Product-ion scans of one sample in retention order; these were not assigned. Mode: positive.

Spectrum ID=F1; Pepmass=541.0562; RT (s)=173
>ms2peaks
- 156.0109 Th / 41
- 157.0132 Th / 5
- 271.0314 Th / 100
- 272.0336 Th / 11
- 273.0266 Th / 8
END

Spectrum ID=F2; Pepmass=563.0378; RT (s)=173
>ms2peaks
- 156.0095 Th / 9
- 186.0349 Th / 4
- 271.0283 Th / 16
- 273.0240 Th / 3
- 279.0882 Th / 22
- 293.0139 Th / 100
- 294.0133 Th / 9
- 295.0095 Th / 10
- 308.9783 Th / 7
- 311.0192 Th / 6
- 326.9851 Th / 6
- 344.9978 Th / 7
- 363.0084 Th / 5
- 503.9445 Th / 3
END

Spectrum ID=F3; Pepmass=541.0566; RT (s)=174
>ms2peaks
- 156.0105 Th / 42
- 271.0309 Th / 100
- 272.0332 Th / 9
- 273.0293 Th / 10
END

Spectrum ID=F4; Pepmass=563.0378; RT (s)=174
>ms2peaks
- 156.0098 Th / 5
- 157.0134 Th / 3
- 271.0306 Th / 16
- 272.0326 Th / 4
- 279.0899 Th / 10
- 293.0130 Th / 100
- 293.9843 Th / 3
- 294.0179 Th / 17
- 295.0154 Th / 11
- 308.9863 Th / 4
- 326.9869 Th / 4
- 344.9982 Th / 5
- 346.9877 Th / 3
- 363.0145 Th / 8
END

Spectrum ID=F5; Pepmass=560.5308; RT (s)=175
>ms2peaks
- 92.0523 Th / 5
- 112.8890 Th / 8
- 156.0112 Th / 9
- 186.0319 Th / 5
- 271.0325 Th / 16
- 272.0415 Th / 12
- 279.0911 Th / 19
- 290.0131 Th / 6
- 293.0132 Th / 100
- 293.3067 Th / 5
- 295.0007 Th / 7
- 344.9987 Th / 8
- 363.0161 Th / 8
- 401.4534 Th / 5
END

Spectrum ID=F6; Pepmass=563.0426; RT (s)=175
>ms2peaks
- 156.0104 Th / 5
- 157.0152 Th / 6
- 259.0536 Th / 5
- 271.0327 Th / 7
- 279.0884 Th / 16
- 283.0911 Th / 5
- 293.0132 Th / 100
- 294.0079 Th / 14
- 295.0074 Th / 5
- 311.0257 Th / 5
- 326.9982 Th / 7
- 345.0044 Th / 6
- 363.0168 Th / 9
- 527.5079 Th / 5
END

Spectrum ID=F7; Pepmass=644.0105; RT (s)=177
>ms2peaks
- 115.0316 Th / 8
- 116.9598 Th / 10
- 268.9185 Th / 8
- 301.0338 Th / 11
- 305.0731 Th / 10
- 488.9859 Th / 11
- 500.4138 Th / 10
- 543.7852 Th / 8
- 558.2073 Th / 9
- 602.0153 Th / 12
- 619.0035 Th / 9
- 641.0049 Th / 20
- 641.5143 Th / 8
- 644.0124 Th / 100
END

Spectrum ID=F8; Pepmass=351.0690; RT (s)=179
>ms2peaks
- 110.0701 Th / 8
- 173.0944 Th / 46
- 174.1029 Th / 9
- 205.0807 Th / 15
- 211.0431 Th / 12
- 214.1240 Th / 9
- 238.9911 Th / 9
- 263.0449 Th / 9
- 273.9804 Th / 10
- 308.1143 Th / 11
- 331.9563 Th / 10
- 336.1445 Th / 14
- 349.1766 Th / 26
- 351.0708 Th / 100
END

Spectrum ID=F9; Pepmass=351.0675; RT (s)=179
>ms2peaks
- 139.9860 Th / 7
- 161.1167 Th / 6
- 167.0982 Th / 6
- 173.0950 Th / 60
- 188.0972 Th / 12
- 192.0290 Th / 7
- 198.0884 Th / 6
- 215.0554 Th / 6
- 230.1353 Th / 8
- 231.0624 Th / 6
- 290.8966 Th / 7
- 329.1051 Th / 6
- 338.9491 Th / 8
- 351.0653 Th / 100
END

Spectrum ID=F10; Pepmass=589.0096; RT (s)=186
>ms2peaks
- 156.0099 Th / 10
- 285.0208 Th / 13
- 287.0154 Th / 6
- 307.0022 Th / 100
- 308.0029 Th / 8
- 308.9979 Th / 13
- 325.0132 Th / 4
- 340.9788 Th / 3
- 358.9889 Th / 6
- 360.9881 Th / 5
- 377.0012 Th / 5
END

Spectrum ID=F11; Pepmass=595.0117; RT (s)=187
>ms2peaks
- 307.0025 Th / 92
- 308.0050 Th / 32
- 308.9985 Th / 100
- 310.0009 Th / 16
- 310.9981 Th / 6
END

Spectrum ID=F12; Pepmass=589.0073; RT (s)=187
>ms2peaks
- 156.0109 Th / 11
- 285.0204 Th / 14
- 287.0182 Th / 5
- 307.0021 Th / 100
- 308.0054 Th / 6
- 308.9996 Th / 11
- 340.9755 Th / 4
- 358.9866 Th / 3
- 376.9983 Th / 5
END

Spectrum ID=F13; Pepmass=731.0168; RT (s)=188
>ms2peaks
- 156.0108 Th / 43
- 285.0211 Th / 100
- 286.0227 Th / 11
- 287.0161 Th / 42
- 340.9789 Th / 25
- 358.9890 Th / 28
- 377.0001 Th / 20
- 446.0018 Th / 34
- 447.0011 Th / 36
- 447.5007 Th / 12
- 447.9999 Th / 13
- 624.9921 Th / 49
- 626.9900 Th / 37
- 628.9855 Th / 11
END

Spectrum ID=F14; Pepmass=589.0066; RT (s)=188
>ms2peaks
- 156.0110 Th / 6
- 285.0203 Th / 13
- 307.0023 Th / 100
- 308.0050 Th / 10
- 309.0012 Th / 18
- 322.9660 Th / 3
- 340.9818 Th / 3
- 358.9908 Th / 5
- 360.9840 Th / 3
END

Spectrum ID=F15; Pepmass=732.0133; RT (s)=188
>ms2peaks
- 156.0115 Th / 44
- 285.0200 Th / 100
- 287.0180 Th / 27
- 322.9676 Th / 17
- 340.9766 Th / 17
- 358.9885 Th / 22
- 376.9994 Th / 15
- 446.0001 Th / 24
- 446.5031 Th / 13
- 446.9996 Th / 26
- 447.9954 Th / 16
- 624.9899 Th / 43
- 625.9932 Th / 12
- 626.9890 Th / 21
END

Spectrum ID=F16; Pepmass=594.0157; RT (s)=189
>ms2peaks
- 307.0024 Th / 100
- 308.0034 Th / 17
- 308.9987 Th / 41
- 325.0115 Th / 3
END

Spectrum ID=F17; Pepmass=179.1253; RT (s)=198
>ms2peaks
- 97.9908 Th / 10
- 112.9890 Th / 21
- 119.0471 Th / 100
- 134.9782 Th / 12
- 154.9375 Th / 12
- 165.0051 Th / 13
- 177.0642 Th / 19
- 179.1274 Th / 47
END

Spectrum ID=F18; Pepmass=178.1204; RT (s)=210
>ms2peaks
- 77.0041 Th / 5
- 91.0523 Th / 3
- 119.0508 Th / 22
- 131.0026 Th / 4
- 136.9458 Th / 3
- 140.0214 Th / 7
- 150.8955 Th / 5
- 157.0985 Th / 4
- 160.0712 Th / 4
- 178.1220 Th / 100
END

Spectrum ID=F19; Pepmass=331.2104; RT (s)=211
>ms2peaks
- 135.0020 Th / 7
- 136.9267 Th / 7
- 171.0127 Th / 15
- 187.0236 Th / 9
- 200.0987 Th / 9
- 210.9238 Th / 7
- 233.9967 Th / 7
- 266.9412 Th / 7
- 282.8858 Th / 6
- 285.1364 Th / 9
- 311.8664 Th / 7
- 313.1316 Th / 8
- 328.1636 Th / 8
- 331.2083 Th / 100
END

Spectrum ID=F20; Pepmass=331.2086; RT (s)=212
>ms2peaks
- 192.9884 Th / 7
- 202.9743 Th / 4
- 205.0118 Th / 5
- 207.8516 Th / 7
- 221.0130 Th / 5
- 237.1501 Th / 6
- 274.0588 Th / 5
- 289.9843 Th / 6
- 295.0540 Th / 8
- 298.0734 Th / 11
- 307.0660 Th / 11
- 315.0548 Th / 5
- 329.1877 Th / 15
- 331.2111 Th / 100
END

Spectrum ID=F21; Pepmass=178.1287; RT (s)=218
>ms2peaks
- 91.0505 Th / 66
- 119.0483 Th / 89
- 150.0563 Th / 38
- 172.9480 Th / 100
END

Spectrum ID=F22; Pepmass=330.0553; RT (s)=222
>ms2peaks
- 108.0427 Th / 31
- 156.0109 Th / 15
- 156.0736 Th / 19
- 157.0192 Th / 6
- 198.0157 Th / 6
- 203.7948 Th / 5
- 212.0165 Th / 7
- 234.0443 Th / 7
- 245.0824 Th / 5
- 270.0518 Th / 5
- 307.1823 Th / 5
- 311.0810 Th / 26
- 322.0102 Th / 5
- 330.0553 Th / 100
END

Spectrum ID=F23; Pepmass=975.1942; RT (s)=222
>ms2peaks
- 311.0810 Th / 9
- 333.0620 Th / 15
- 355.0443 Th / 100
- 356.0462 Th / 13
- 385.0442 Th / 4
- 659.0996 Th / 5
- 660.1086 Th / 6
- 661.0923 Th / 8
- 662.1102 Th / 3
- 665.1147 Th / 12
- 666.1140 Th / 5
END

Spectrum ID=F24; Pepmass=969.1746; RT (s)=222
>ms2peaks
- 311.0829 Th / 17
- 333.0631 Th / 9
- 334.0053 Th / 4
- 349.0307 Th / 18
- 355.0436 Th / 32
- 367.0402 Th / 21
- 385.0509 Th / 46
- 386.0540 Th / 5
- 659.1019 Th / 100
- 659.6110 Th / 8
- 660.1036 Th / 32
- 661.0901 Th / 15
- 662.1012 Th / 5
- 681.0859 Th / 6
END

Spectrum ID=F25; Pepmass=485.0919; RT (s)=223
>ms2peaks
- 156.0095 Th / 19
- 156.0762 Th / 15
- 173.0749 Th / 6
- 245.1022 Th / 6
- 311.0815 Th / 100
- 312.0840 Th / 10
- 313.0772 Th / 6
- 330.0559 Th / 8
- 349.0285 Th / 13
- 367.0410 Th / 10
- 370.0236 Th / 6
- 372.0218 Th / 6
- 385.0490 Th / 57
- 386.0489 Th / 16
END

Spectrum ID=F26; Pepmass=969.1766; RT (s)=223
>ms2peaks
- 311.0794 Th / 19
- 333.0639 Th / 11
- 349.0283 Th / 14
- 353.0315 Th / 5
- 355.0426 Th / 51
- 367.0358 Th / 15
- 385.0500 Th / 31
- 386.0498 Th / 6
- 387.0436 Th / 4
- 659.0990 Th / 100
- 659.6023 Th / 8
- 660.1117 Th / 33
- 661.0927 Th / 18
- 681.0779 Th / 5
END

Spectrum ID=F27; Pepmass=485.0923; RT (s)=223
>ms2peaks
- 156.0090 Th / 13
- 156.0757 Th / 18
- 245.0986 Th / 14
- 311.0815 Th / 100
- 312.0824 Th / 10
- 330.0548 Th / 13
- 334.0017 Th / 10
- 349.0250 Th / 16
- 352.0156 Th / 10
- 367.0410 Th / 18
- 370.0266 Th / 9
- 385.0480 Th / 65
- 386.0548 Th / 12
- 387.0317 Th / 11
END

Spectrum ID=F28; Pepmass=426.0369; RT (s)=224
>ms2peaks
- 107.0600 Th / 10
- 108.0441 Th / 10
- 155.9806 Th / 11
- 156.0106 Th / 100
- 156.0751 Th / 12
- 184.0926 Th / 10
- 218.0223 Th / 11
- 247.0514 Th / 41
- 311.0135 Th / 40
- 312.0254 Th / 22
- 329.0211 Th / 21
- 367.0425 Th / 10
- 389.0510 Th / 11
- 426.0340 Th / 63
END

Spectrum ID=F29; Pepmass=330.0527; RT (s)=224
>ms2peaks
- 108.0425 Th / 19
- 121.0113 Th / 6
- 127.0508 Th / 16
- 156.0775 Th / 12
- 157.0763 Th / 9
- 230.0424 Th / 14
- 245.1088 Th / 10
- 247.1147 Th / 7
- 263.0459 Th / 6
- 265.0551 Th / 8
- 273.0253 Th / 7
- 311.0796 Th / 17
- 313.0545 Th / 8
- 330.0526 Th / 100
END

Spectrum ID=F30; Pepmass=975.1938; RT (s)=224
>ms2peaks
- 311.0818 Th / 10
- 312.0786 Th / 6
- 333.0656 Th / 21
- 349.0321 Th / 5
- 355.0427 Th / 100
- 356.0477 Th / 22
- 357.0418 Th / 13
- 383.0102 Th / 5
- 665.1137 Th / 27
- 666.0777 Th / 5
- 666.1230 Th / 5
- 667.1270 Th / 5
- 695.1010 Th / 5
- 754.0414 Th / 5
END

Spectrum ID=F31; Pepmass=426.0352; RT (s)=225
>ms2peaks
- 116.0262 Th / 17
- 120.0543 Th / 10
- 156.0106 Th / 100
- 166.0692 Th / 10
- 247.0501 Th / 17
- 264.8836 Th / 12
- 276.0597 Th / 10
- 311.0172 Th / 77
- 312.0192 Th / 21
- 329.0266 Th / 49
- 367.4339 Th / 16
- 385.0480 Th / 32
- 421.0254 Th / 10
- 426.0351 Th / 93
END

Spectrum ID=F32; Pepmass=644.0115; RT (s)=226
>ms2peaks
- 163.1125 Th / 8
- 170.0475 Th / 8
- 225.0569 Th / 9
- 247.0259 Th / 9
- 276.9404 Th / 8
- 299.1229 Th / 9
- 333.0602 Th / 100
- 355.0462 Th / 10
- 436.0357 Th / 10
- 477.9967 Th / 8
- 533.7665 Th / 11
- 535.1746 Th / 9
- 622.0575 Th / 10
- 644.0090 Th / 50
END

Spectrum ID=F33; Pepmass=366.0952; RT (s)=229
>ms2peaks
- 137.0229 Th / 7
- 185.0670 Th / 6
- 192.9081 Th / 8
- 220.1266 Th / 6
- 225.0634 Th / 5
- 226.0376 Th / 6
- 259.9499 Th / 6
- 270.9448 Th / 5
- 279.0492 Th / 5
- 290.1206 Th / 6
- 302.9619 Th / 7
- 305.0980 Th / 6
- 332.9621 Th / 8
- 366.0934 Th / 100
END

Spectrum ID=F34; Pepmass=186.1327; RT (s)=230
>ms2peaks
- 100.9650 Th / 8
- 127.0940 Th / 13
- 129.0881 Th / 8
- 140.1101 Th / 12
- 145.1026 Th / 40
- 146.9648 Th / 7
- 155.0562 Th / 6
- 161.0326 Th / 12
- 161.9680 Th / 8
- 163.1146 Th / 100
- 164.9875 Th / 10
- 174.9038 Th / 6
- 174.9911 Th / 9
- 186.1318 Th / 24
END

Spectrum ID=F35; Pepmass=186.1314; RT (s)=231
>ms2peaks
- 75.0251 Th / 17
- 101.0404 Th / 6
- 104.9051 Th / 6
- 127.0926 Th / 38
- 127.9747 Th / 17
- 140.0036 Th / 6
- 145.1024 Th / 14
- 149.1155 Th / 9
- 158.9315 Th / 11
- 162.9255 Th / 6
- 163.1141 Th / 100
- 164.1078 Th / 13
- 181.1262 Th / 31
- 186.1316 Th / 21
END

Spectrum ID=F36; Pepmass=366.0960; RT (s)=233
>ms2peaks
- 80.9465 Th / 6
- 95.0863 Th / 7
- 117.0893 Th / 15
- 146.1242 Th / 8
- 167.0148 Th / 7
- 167.0935 Th / 6
- 189.0145 Th / 5
- 202.9040 Th / 7
- 223.0936 Th / 9
- 247.1303 Th / 4
- 274.0384 Th / 7
- 320.9078 Th / 6
- 321.2054 Th / 6
- 366.0950 Th / 100
END

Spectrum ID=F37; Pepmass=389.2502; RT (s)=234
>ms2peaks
- 86.0680 Th / 5
- 134.9013 Th / 11
- 247.0207 Th / 6
- 253.9404 Th / 5
- 259.1225 Th / 4
- 267.2388 Th / 4
- 283.0966 Th / 5
- 319.3539 Th / 4
- 324.9243 Th / 4
- 339.0507 Th / 5
- 351.1812 Th / 4
- 377.9180 Th / 5
- 387.1756 Th / 5
- 389.2530 Th / 100
END

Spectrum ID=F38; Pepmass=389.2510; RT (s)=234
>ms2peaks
- 113.9863 Th / 3
- 123.0609 Th / 3
- 247.9436 Th / 4
- 255.0203 Th / 4
- 311.0504 Th / 4
- 319.0988 Th / 3
- 329.1346 Th / 3
- 332.1905 Th / 5
- 355.0228 Th / 3
- 355.2245 Th / 4
- 368.9914 Th / 5
- 386.8554 Th / 4
- 387.2282 Th / 3
- 389.2498 Th / 100
END

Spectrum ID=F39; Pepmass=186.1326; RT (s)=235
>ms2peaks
- 75.0248 Th / 17
- 81.0688 Th / 9
- 107.0534 Th / 8
- 117.0697 Th / 7
- 121.0658 Th / 9
- 125.0757 Th / 8
- 135.9435 Th / 7
- 163.1135 Th / 100
- 164.1222 Th / 8
- 165.1167 Th / 7
- 167.1412 Th / 8
- 177.0192 Th / 8
- 177.1046 Th / 10
- 181.1256 Th / 24
END

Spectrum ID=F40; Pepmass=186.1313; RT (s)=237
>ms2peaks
- 77.0057 Th / 6
- 89.0391 Th / 10
- 101.0414 Th / 10
- 118.9420 Th / 8
- 121.0645 Th / 6
- 127.0921 Th / 20
- 143.9984 Th / 8
- 145.1034 Th / 20
- 145.9550 Th / 5
- 162.0383 Th / 6
- 163.1149 Th / 100
- 164.1123 Th / 9
- 181.1252 Th / 28
- 186.1305 Th / 29
END

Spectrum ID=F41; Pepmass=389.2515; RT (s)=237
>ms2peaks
- 149.0240 Th / 8
- 151.0415 Th / 10
- 153.0013 Th / 11
- 175.0025 Th / 7
- 216.9651 Th / 11
- 227.9640 Th / 8
- 236.0335 Th / 8
- 262.9348 Th / 8
- 343.9845 Th / 13
- 347.8624 Th / 14
- 348.9885 Th / 13
- 387.2073 Th / 7
- 387.2352 Th / 16
- 389.2466 Th / 100
END

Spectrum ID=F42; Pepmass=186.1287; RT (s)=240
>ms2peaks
- 75.0245 Th / 16
- 93.0351 Th / 8
- 103.0591 Th / 9
- 127.0570 Th / 5
- 127.0940 Th / 21
- 140.9902 Th / 5
- 144.9919 Th / 6
- 145.1026 Th / 51
- 163.1142 Th / 100
- 164.0931 Th / 5
- 181.0947 Th / 7
- 181.1237 Th / 23
- 181.9560 Th / 7
- 186.1300 Th / 16
END

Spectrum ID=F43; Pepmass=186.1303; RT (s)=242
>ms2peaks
- 84.9622 Th / 7
- 93.0354 Th / 12
- 99.0614 Th / 7
- 127.0945 Th / 19
- 128.9407 Th / 7
- 136.9538 Th / 10
- 140.9951 Th / 10
- 144.9954 Th / 8
- 145.1033 Th / 30
- 163.1155 Th / 100
- 168.0983 Th / 7
- 181.0202 Th / 7
- 181.1288 Th / 33
- 186.1319 Th / 26
END

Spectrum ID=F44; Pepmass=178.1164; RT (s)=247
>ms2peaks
- 91.0511 Th / 81
- 92.0575 Th / 37
- 98.9858 Th / 29
- 107.0466 Th / 39
- 119.0479 Th / 100
- 124.0874 Th / 36
- 140.9948 Th / 41
- 154.9406 Th / 32
END

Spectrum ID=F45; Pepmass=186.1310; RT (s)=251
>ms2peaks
- 75.0251 Th / 11
- 77.0005 Th / 6
- 79.0197 Th / 5
- 85.0484 Th / 5
- 89.0415 Th / 12
- 95.0169 Th / 4
- 127.0908 Th / 15
- 145.1038 Th / 23
- 162.8700 Th / 9
- 162.9944 Th / 5
- 163.1135 Th / 100
- 181.1230 Th / 7
- 181.9509 Th / 4
- 186.1283 Th / 9
END

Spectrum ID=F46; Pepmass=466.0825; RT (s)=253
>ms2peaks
- 98.9112 Th / 6
- 155.0730 Th / 11
- 156.0090 Th / 23
- 156.0750 Th / 17
- 166.0645 Th / 8
- 190.9737 Th / 7
- 247.0528 Th / 7
- 258.0928 Th / 8
- 305.0251 Th / 9
- 310.0721 Th / 12
- 312.0450 Th / 6
- 441.0370 Th / 6
- 448.0525 Th / 6
- 466.0824 Th / 100
END

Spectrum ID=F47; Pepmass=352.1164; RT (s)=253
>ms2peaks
- 85.0649 Th / 2
- 125.1023 Th / 3
- 212.9632 Th / 3
- 213.1182 Th / 3
- 224.0729 Th / 3
- 232.9947 Th / 2
- 234.8973 Th / 3
- 251.1210 Th / 2
- 258.9597 Th / 3
- 262.0883 Th / 3
- 333.9397 Th / 2
- 334.1008 Th / 10
- 337.2094 Th / 2
- 352.1143 Th / 100
END

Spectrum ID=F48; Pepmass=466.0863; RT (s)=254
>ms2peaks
- 110.0314 Th / 9
- 140.0443 Th / 12
- 154.0605 Th / 25
- 156.0045 Th / 10
- 156.0750 Th / 16
- 170.0305 Th / 10
- 210.9959 Th / 9
- 218.0233 Th / 10
- 247.0563 Th / 18
- 275.0575 Th / 14
- 310.0686 Th / 27
- 314.0770 Th / 9
- 329.0249 Th / 10
- 466.0869 Th / 100
END

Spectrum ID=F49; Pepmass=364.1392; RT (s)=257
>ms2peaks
- 162.0932 Th / 14
- 172.1089 Th / 14
- 190.1235 Th / 11
- 216.0995 Th / 9
- 217.1094 Th / 21
- 218.1188 Th / 100
- 219.1210 Th / 24
- 290.1417 Th / 22
- 313.0127 Th / 7
- 332.2165 Th / 7
- 341.0174 Th / 7
- 346.1265 Th / 49
- 347.1334 Th / 8
- 364.1425 Th / 18
END

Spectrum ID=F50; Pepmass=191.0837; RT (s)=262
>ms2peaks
- 107.9567 Th / 7
- 125.0545 Th / 10
- 125.9640 Th / 13
- 131.0886 Th / 10
- 135.0428 Th / 8
- 143.9581 Th / 5
- 162.9955 Th / 7
- 167.9761 Th / 5
- 176.0433 Th / 10
- 189.0627 Th / 10
- 191.0837 Th / 100
END

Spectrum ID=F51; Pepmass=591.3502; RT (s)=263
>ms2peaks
- 178.0763 Th / 4
- 204.0940 Th / 3
- 205.0980 Th / 3
- 233.1328 Th / 14
- 278.1887 Th / 100
- 279.1959 Th / 22
END

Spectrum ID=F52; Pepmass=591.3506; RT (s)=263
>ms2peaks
- 117.0690 Th / 6
- 218.1051 Th / 4
- 233.1311 Th / 12
- 234.1370 Th / 4
- 278.1902 Th / 100
- 279.1932 Th / 21
END

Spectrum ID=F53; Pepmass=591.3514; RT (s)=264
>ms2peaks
- 191.0884 Th / 3
- 205.1021 Th / 4
- 218.1107 Th / 3
- 233.1335 Th / 14
- 278.1902 Th / 100
- 279.1943 Th / 19
END

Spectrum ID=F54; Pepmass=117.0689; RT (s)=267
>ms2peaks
- 115.0548 Th / 28
- 117.0679 Th / 100
END

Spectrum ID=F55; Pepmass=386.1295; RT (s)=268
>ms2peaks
- 102.0558 Th / 6
- 165.1129 Th / 7
- 176.0903 Th / 7
- 227.0317 Th / 7
- 229.1056 Th / 20
- 230.1136 Th / 19
- 231.1270 Th / 20
- 245.1262 Th / 7
- 320.1583 Th / 8
- 334.0139 Th / 7
- 353.2504 Th / 8
- 365.0039 Th / 7
- 367.1673 Th / 8
- 386.1270 Th / 100
END

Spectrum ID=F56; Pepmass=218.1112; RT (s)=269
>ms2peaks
- 131.0009 Th / 14
- 151.1047 Th / 13
- 159.1196 Th / 16
- 190.9571 Th / 10
- 195.9550 Th / 14
- 199.9607 Th / 15
- 200.1630 Th / 10
- 202.0657 Th / 15
- 202.0918 Th / 12
- 203.0854 Th / 20
- 215.0883 Th / 10
- 218.1092 Th / 100
END

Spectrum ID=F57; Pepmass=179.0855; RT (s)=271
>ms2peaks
- 91.0525 Th / 13
- 117.0336 Th / 8
- 119.0509 Th / 4
- 120.0509 Th / 4
- 150.0455 Th / 6
- 169.0065 Th / 7
- 176.0652 Th / 8
- 179.0838 Th / 100
END

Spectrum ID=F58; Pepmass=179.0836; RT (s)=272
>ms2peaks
- 91.0549 Th / 37
- 119.0505 Th / 60
- 125.9680 Th / 50
- 132.0796 Th / 32
- 151.0214 Th / 58
- 152.0653 Th / 37
- 155.9952 Th / 32
- 172.9534 Th / 30
- 177.0600 Th / 100
END

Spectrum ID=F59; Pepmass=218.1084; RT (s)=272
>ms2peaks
- 97.9882 Th / 13
- 127.0875 Th / 6
- 130.9995 Th / 10
- 176.0106 Th / 8
- 178.9689 Th / 10
- 190.0914 Th / 6
- 191.9352 Th / 11
- 202.0743 Th / 29
- 203.0856 Th / 28
- 212.9951 Th / 10
- 215.0848 Th / 11
- 216.0867 Th / 9
- 218.1065 Th / 100
END

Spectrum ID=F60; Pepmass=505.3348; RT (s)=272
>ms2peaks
- 134.9251 Th / 5
- 159.9971 Th / 4
- 179.0048 Th / 6
- 219.1739 Th / 4
- 226.9710 Th / 4
- 240.8226 Th / 5
- 243.0385 Th / 5
- 256.8562 Th / 5
- 312.1177 Th / 8
- 324.0276 Th / 5
- 407.8505 Th / 4
- 411.1156 Th / 5
- 500.8312 Th / 5
- 505.3347 Th / 100
END

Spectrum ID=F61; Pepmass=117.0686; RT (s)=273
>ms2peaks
- 91.0499 Th / 8
- 98.9817 Th / 4
- 103.9579 Th / 10
- 115.0538 Th / 8
- 117.0685 Th / 100
END

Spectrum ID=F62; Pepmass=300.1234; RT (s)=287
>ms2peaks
- 184.1122 Th / 29
- 212.1068 Th / 14
- 268.0943 Th / 100
- 269.1010 Th / 23
- 283.8940 Th / 3
- 286.1096 Th / 5
- 300.1232 Th / 4
END

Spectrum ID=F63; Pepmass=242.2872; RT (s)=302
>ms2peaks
- 88.9520 Th / 8
- 97.9917 Th / 7
- 99.1111 Th / 9
- 119.0808 Th / 11
- 123.1152 Th / 5
- 133.9642 Th / 9
- 135.1148 Th / 9
- 137.1338 Th / 10
- 179.0104 Th / 6
- 181.9731 Th / 11
- 200.8475 Th / 7
- 201.9794 Th / 7
- 202.9693 Th / 8
- 242.2833 Th / 100
END

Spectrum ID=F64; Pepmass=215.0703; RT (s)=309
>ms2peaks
- 84.9959 Th / 29
- 148.0893 Th / 36
- 167.9120 Th / 38
- 169.9551 Th / 35
- 191.0237 Th / 53
- 195.0684 Th / 47
- 196.1115 Th / 42
- 198.1868 Th / 35
- 200.0405 Th / 32
- 203.9903 Th / 49
- 206.0687 Th / 35
- 206.1895 Th / 37
- 212.1100 Th / 53
- 215.0684 Th / 100
END

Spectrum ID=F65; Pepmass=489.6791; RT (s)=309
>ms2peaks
- 184.1121 Th / 7
- 212.1066 Th / 6
- 268.0968 Th / 42
- 269.0997 Th / 8
- 280.0641 Th / 6
- 298.0753 Th / 11
- 314.0865 Th / 6
- 316.0860 Th / 13
- 319.0975 Th / 6
- 328.1023 Th / 19
- 333.1136 Th / 22
- 334.0983 Th / 9
- 342.1181 Th / 43
- 489.6796 Th / 100
END

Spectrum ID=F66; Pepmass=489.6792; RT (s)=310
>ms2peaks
- 184.1116 Th / 10
- 212.1068 Th / 9
- 268.0966 Th / 53
- 269.0996 Th / 10
- 280.0648 Th / 10
- 298.0750 Th / 15
- 314.0865 Th / 7
- 316.0865 Th / 17
- 319.0975 Th / 7
- 328.1018 Th / 20
- 333.1128 Th / 29
- 334.0974 Th / 12
- 342.1180 Th / 51
- 489.6793 Th / 100
END

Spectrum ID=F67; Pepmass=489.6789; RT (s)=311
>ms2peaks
- 184.1116 Th / 6
- 212.1057 Th / 6
- 268.0967 Th / 44
- 269.0994 Th / 9
- 280.0645 Th / 7
- 298.0751 Th / 13
- 314.0859 Th / 8
- 316.0862 Th / 14
- 319.0974 Th / 6
- 328.1022 Th / 17
- 333.1127 Th / 25
- 334.0975 Th / 9
- 342.1176 Th / 47
- 489.6793 Th / 100
END

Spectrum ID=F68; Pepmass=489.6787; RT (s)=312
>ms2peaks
- 184.1110 Th / 4
- 212.1065 Th / 4
- 268.0968 Th / 24
- 269.0993 Th / 4
- 280.0640 Th / 4
- 298.0755 Th / 7
- 314.0865 Th / 4
- 316.0863 Th / 9
- 319.0978 Th / 5
- 328.1014 Th / 11
- 333.1131 Th / 13
- 334.0976 Th / 4
- 342.1175 Th / 29
- 489.6795 Th / 100
END

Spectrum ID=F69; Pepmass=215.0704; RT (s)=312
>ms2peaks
- 113.9622 Th / 63
- 130.9809 Th / 20
- 131.9942 Th / 17
- 149.9157 Th / 17
- 163.0314 Th / 27
- 175.9946 Th / 19
- 184.1147 Th / 65
- 190.0473 Th / 25
- 190.1372 Th / 35
- 204.0576 Th / 42
- 206.0635 Th / 20
- 209.0361 Th / 19
- 212.1061 Th / 68
- 215.0672 Th / 100
END

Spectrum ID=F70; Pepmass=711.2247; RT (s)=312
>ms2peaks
- 268.0974 Th / 12
- 280.0622 Th / 7
- 298.0739 Th / 20
- 316.0875 Th / 25
- 329.0840 Th / 8
- 334.0948 Th / 17
- 336.1209 Th / 29
- 337.1236 Th / 8
- 388.0716 Th / 14
- 398.0889 Th / 77
- 399.0962 Th / 17
- 416.1031 Th / 100
- 417.1054 Th / 21
- 711.2216 Th / 68
END

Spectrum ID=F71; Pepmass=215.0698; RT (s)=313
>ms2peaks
- 103.0060 Th / 13
- 131.9323 Th / 15
- 132.0673 Th / 18
- 150.1617 Th / 13
- 162.0939 Th / 23
- 167.0717 Th / 14
- 184.1084 Th / 39
- 190.0448 Th / 14
- 200.0364 Th / 45
- 204.0625 Th / 66
- 211.9496 Th / 18
- 212.1074 Th / 38
- 213.0723 Th / 16
- 215.0720 Th / 100
END

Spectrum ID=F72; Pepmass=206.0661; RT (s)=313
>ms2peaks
- 83.0624 Th / 42
- 84.9600 Th / 27
- 103.0064 Th / 32
- 113.9640 Th / 23
- 130.8844 Th / 28
- 136.9945 Th / 27
- 147.1177 Th / 18
- 184.1107 Th / 67
- 199.9908 Th / 20
- 204.0593 Th / 79
- 206.0656 Th / 100
END

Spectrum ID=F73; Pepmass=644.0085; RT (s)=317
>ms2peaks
- 78.9283 Th / 7
- 152.0348 Th / 8
- 159.0685 Th / 7
- 268.0972 Th / 19
- 269.0973 Th / 7
- 314.1411 Th / 16
- 334.0955 Th / 14
- 336.1212 Th / 100
- 440.0876 Th / 5
- 489.6776 Th / 8
- 523.1575 Th / 4
- 605.0348 Th / 7
- 641.3068 Th / 4
- 644.0013 Th / 11
END

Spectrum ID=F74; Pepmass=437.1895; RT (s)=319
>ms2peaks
- 101.0552 Th / 8
- 167.0773 Th / 9
- 192.8745 Th / 5
- 250.9355 Th / 6
- 283.1695 Th / 8
- 302.7961 Th / 5
- 311.8226 Th / 8
- 341.7099 Th / 7
- 356.1932 Th / 7
- 373.2571 Th / 6
- 398.0977 Th / 9
- 399.0390 Th / 7
- 414.8495 Th / 7
- 437.1936 Th / 100
END

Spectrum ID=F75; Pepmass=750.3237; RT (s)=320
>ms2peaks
- 336.1204 Th / 100
- 337.1221 Th / 26
- 337.2431 Th / 3
- 338.1307 Th / 4
- 437.1861 Th / 15
- 438.1985 Th / 10
- 439.1987 Th / 4
END

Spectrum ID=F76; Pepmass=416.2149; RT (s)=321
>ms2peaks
- 119.0853 Th / 100
- 120.0867 Th / 13
- 135.0798 Th / 18
- 281.1329 Th / 5
END

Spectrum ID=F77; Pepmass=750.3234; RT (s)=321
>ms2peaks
- 316.9381 Th / 3
- 336.1212 Th / 100
- 337.1238 Th / 22
- 338.1219 Th / 5
- 370.2339 Th / 6
- 437.1119 Th / 3
- 437.1936 Th / 29
- 438.2030 Th / 7
- 679.5856 Th / 3
END

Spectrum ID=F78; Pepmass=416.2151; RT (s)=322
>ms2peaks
- 119.0846 Th / 100
- 120.0876 Th / 11
- 129.0567 Th / 4
- 135.0799 Th / 21
- 136.0839 Th / 6
- 147.0605 Th / 3
- 268.1061 Th / 7
- 282.8909 Th / 3
- 319.1568 Th / 3
END

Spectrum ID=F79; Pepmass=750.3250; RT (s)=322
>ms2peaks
- 149.0585 Th / 4
- 301.0291 Th / 4
- 308.0923 Th / 4
- 309.0976 Th / 4
- 312.0469 Th / 4
- 336.1190 Th / 100
- 337.1270 Th / 17
- 415.2130 Th / 4
- 417.1256 Th / 4
- 437.1928 Th / 31
- 437.2374 Th / 6
- 438.1996 Th / 8
- 469.0450 Th / 5
- 703.1945 Th / 6
END

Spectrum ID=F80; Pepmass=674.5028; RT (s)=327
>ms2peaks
- 84.0799 Th / 14
- 102.0682 Th / 14
- 115.0702 Th / 13
- 117.0918 Th / 29
- 139.0094 Th / 13
- 175.1316 Th / 24
- 220.8505 Th / 12
- 352.2669 Th / 14
- 397.0194 Th / 13
- 429.9128 Th / 12
- 559.9943 Th / 12
- 617.0330 Th / 13
- 657.4894 Th / 27
- 674.5103 Th / 100
END

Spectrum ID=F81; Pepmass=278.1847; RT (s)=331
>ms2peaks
- 105.0673 Th / 57
- 156.0135 Th / 51
- 158.9949 Th / 39
- 178.0768 Th / 52
- 179.0835 Th / 53
- 181.0546 Th / 32
- 191.0871 Th / 56
- 193.0961 Th / 30
- 206.1097 Th / 36
- 217.0984 Th / 47
- 218.1057 Th / 54
- 233.1355 Th / 100
- 234.1368 Th / 53
- 257.1160 Th / 42
END

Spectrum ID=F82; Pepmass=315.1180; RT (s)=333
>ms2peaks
- 149.0600 Th / 37
- 152.0349 Th / 6
- 160.9926 Th / 6
- 173.0706 Th / 6
- 184.1087 Th / 8
- 192.8879 Th / 8
- 203.1275 Th / 6
- 212.1051 Th / 17
- 255.2650 Th / 7
- 268.0976 Th / 100
- 269.1021 Th / 30
- 280.9871 Th / 6
- 286.1229 Th / 7
- 309.8979 Th / 7
END

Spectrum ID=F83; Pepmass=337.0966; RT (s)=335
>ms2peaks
- 123.1180 Th / 51
- 132.9717 Th / 77
- 151.0450 Th / 51
- 179.0676 Th / 100
- 180.9876 Th / 63
- 211.9399 Th / 63
- 245.0996 Th / 66
- 249.1791 Th / 80
- 271.8804 Th / 86
- 285.1106 Th / 66
- 300.1732 Th / 77
- 319.2771 Th / 77
- 326.2213 Th / 80
- 333.1505 Th / 71
END

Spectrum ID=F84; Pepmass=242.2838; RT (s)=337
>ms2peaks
- 85.1001 Th / 8
- 242.2820 Th / 100
END

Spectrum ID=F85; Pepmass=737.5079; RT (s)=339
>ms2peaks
- 115.9589 Th / 5
- 132.9821 Th / 7
- 160.9947 Th / 6
- 271.8974 Th / 5
- 322.8887 Th / 4
- 381.0207 Th / 7
- 445.2201 Th / 7
- 484.6655 Th / 4
- 499.8807 Th / 5
- 570.2889 Th / 5
- 619.0491 Th / 5
- 715.4167 Th / 6
- 735.4684 Th / 6
- 737.4992 Th / 100
END

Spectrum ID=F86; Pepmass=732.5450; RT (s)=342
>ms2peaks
- 117.0904 Th / 84
- 118.0931 Th / 34
- 175.1287 Th / 25
- 233.1745 Th / 48
- 259.0681 Th / 25
- 407.2982 Th / 23
- 415.2166 Th / 24
- 466.3412 Th / 22
- 473.0576 Th / 30
- 502.0375 Th / 22
- 583.0500 Th / 28
- 622.0468 Th / 24
- 716.5229 Th / 33
- 732.5358 Th / 100
END

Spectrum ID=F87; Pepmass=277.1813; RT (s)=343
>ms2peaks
- 91.0543 Th / 67
- 105.0703 Th / 67
- 147.0422 Th / 62
- 191.0816 Th / 100
- 202.0815 Th / 41
- 203.0765 Th / 44
- 204.0479 Th / 66
- 205.1038 Th / 52
- 221.1158 Th / 79
- 233.0688 Th / 51
- 233.1429 Th / 52
- 262.1528 Th / 46
- 275.1456 Th / 39
- 275.1958 Th / 51
END

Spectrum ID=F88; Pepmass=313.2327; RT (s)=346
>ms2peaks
- 85.0643 Th / 9
- 101.0253 Th / 10
- 128.0661 Th / 9
- 184.1118 Th / 9
- 187.0600 Th / 6
- 214.0990 Th / 11
- 229.0112 Th / 7
- 268.0959 Th / 68
- 269.0921 Th / 12
- 269.1278 Th / 11
- 271.1613 Th / 8
- 275.9155 Th / 7
- 291.8664 Th / 8
- 313.2340 Th / 100
END

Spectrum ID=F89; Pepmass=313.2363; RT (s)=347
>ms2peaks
- 125.0570 Th / 11
- 137.0350 Th / 9
- 144.1099 Th / 7
- 162.1059 Th / 7
- 165.0992 Th / 8
- 183.0968 Th / 10
- 228.0979 Th / 9
- 255.1344 Th / 10
- 268.0989 Th / 54
- 269.0976 Th / 12
- 270.0422 Th / 11
- 270.2757 Th / 7
- 272.1530 Th / 10
- 313.2327 Th / 100
END

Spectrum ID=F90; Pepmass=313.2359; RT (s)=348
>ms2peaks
- 137.0582 Th / 8
- 145.0774 Th / 6
- 173.1315 Th / 6
- 189.1046 Th / 6
- 194.9775 Th / 8
- 251.0731 Th / 6
- 254.7422 Th / 9
- 255.0246 Th / 10
- 260.8997 Th / 11
- 268.0962 Th / 60
- 295.2090 Th / 7
- 296.1116 Th / 7
- 306.9817 Th / 7
- 313.2354 Th / 100
END

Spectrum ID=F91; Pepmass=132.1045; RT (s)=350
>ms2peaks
- 86.0959 Th / 100
- 90.9087 Th / 5
- 93.0034 Th / 10
- 98.0176 Th / 8
- 105.0685 Th / 6
- 110.0291 Th / 8
- 113.9677 Th / 12
- 115.9613 Th / 5
- 132.1008 Th / 40
END

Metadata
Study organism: Homo sapiens
MS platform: maXis
Study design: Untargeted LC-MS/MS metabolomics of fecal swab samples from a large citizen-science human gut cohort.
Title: AmericanGut3K dataset
Tags: Fecal
Accession: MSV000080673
